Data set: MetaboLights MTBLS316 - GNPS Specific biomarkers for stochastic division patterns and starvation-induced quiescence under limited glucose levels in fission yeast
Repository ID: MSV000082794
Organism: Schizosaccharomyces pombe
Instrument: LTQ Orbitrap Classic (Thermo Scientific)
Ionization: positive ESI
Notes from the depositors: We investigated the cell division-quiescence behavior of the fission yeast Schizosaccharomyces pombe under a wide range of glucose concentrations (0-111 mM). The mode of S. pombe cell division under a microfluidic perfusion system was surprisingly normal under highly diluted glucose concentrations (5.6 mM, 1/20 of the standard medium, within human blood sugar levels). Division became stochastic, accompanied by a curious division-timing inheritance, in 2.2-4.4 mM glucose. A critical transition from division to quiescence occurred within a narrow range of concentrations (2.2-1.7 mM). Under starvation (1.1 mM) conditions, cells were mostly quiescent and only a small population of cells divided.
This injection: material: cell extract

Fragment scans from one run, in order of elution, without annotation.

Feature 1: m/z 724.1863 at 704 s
strong (>30%): 605.1288
medium (5-30%): 197.0463 221.8159 264.8851 301.0248 303.0667 389.1314 495.1950 515.0615 702.0165
weak (<5%): 705.8594 705.9108

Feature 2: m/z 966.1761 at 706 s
strong (>30%): 524.0571 542.0677 664.1171
medium (5-30%): 428.0341 605.0457 844.1218
weak (<5%): 506.2412 644.6902 661.3992 694.8088 802.3755

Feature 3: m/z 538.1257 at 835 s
strong (>30%): 306.0571 334.0522 409.0846
medium (5-30%): 197.0417 231.0434 317.0285 334.8936 504.1060
weak (<5%): 144.1516 249.8268 339.7112 481.0186

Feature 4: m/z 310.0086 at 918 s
strong (>30%): 176.9944
medium (5-30%): 85.0114 110.0051 197.0485
weak (<5%): 111.9399 138.8869 143.9413 269.8274 290.8659

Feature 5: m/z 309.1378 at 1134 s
strong (>30%): 188.0739
medium (5-30%): 110.0058 170.0622 197.0499
weak (<5%): 86.9070 88.9631 127.8357 138.9593 142.8487 163.9816 167.8547 177.1068 200.1006 204.9033 299.0427
